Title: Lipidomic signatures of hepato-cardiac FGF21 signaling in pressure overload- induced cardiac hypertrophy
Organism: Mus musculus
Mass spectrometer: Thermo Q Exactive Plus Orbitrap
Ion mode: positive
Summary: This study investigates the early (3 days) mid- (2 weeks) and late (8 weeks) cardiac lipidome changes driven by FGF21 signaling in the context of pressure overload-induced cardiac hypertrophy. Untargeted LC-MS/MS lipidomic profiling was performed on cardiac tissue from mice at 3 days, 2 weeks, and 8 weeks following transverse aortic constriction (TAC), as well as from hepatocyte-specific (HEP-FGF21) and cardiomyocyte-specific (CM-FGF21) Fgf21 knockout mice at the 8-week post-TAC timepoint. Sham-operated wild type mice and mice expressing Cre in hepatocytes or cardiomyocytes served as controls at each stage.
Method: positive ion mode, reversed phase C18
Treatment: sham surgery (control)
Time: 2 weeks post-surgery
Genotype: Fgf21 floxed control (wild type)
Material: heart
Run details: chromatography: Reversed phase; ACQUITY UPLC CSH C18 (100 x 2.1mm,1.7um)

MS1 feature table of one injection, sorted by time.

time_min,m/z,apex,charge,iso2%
7.52,756.5903,1.4e5,1,-
7.52,698.5128,8.0e4,-,-
7.54,868.6412,2.2e5,1,-
7.54,830.5473,1.9e5,1,-
7.54,930.6062,1.9e5,1,-
7.54,1486.0804,1.9e5,1,48
7.54,911.5594,1.3e5,-,-
7.54,934.6363,1.0e5,-,-
7.54,763.5836,8.5e4,-,-
7.54,909.6689,8.2e4,-,-
7.56,889.5792,1.5e6,1,14
7.56,744.5544,1.1e6,1,-
7.56,625.5189,5.5e5,1,-
7.56,906.5826,4.4e5,1,19
7.56,853.6413,3.5e5,1,-
7.56,889.5572,2.1e5,1,-
7.56,653.5511,1.7e5,-,-
7.56,195.1224,1.4e5,-,-
7.56,152.1067,1.4e5,-,-
7.56,799.5938,1.3e5,-,-
7.56,850.6227,8.6e4,-,-
7.56,327.2523,7.8e4,-,-
7.58,224.1277,1.3e6,-,-
7.58,171.1489,5.9e5,-,-
7.58,700.5279,3.0e5,1,-
7.58,867.6583,1.9e5,1,50
7.58,552.4617,1.5e5,-,-
7.58,341.3043,1.3e5,-,-
7.58,389.3963,1.3e5,-,-
7.58,256.2629,9.2e4,-,-
7.60,1482.0507,4.7e5,1,55
7.60,852.5642,2.3e5,-,-
7.60,856.5806,1.7e5,-,-
7.60,438.3782,1.6e5,-,-
7.60,283.1745,1.4e5,-,-
7.60,212.2117,1.3e5,-,-
7.60,840.5865,1.2e5,-,-
7.60,208.1329,9.8e4,-,-
7.63,738.5045,2.3e5,-,-
7.63,432.2797,8.2e4,-,-
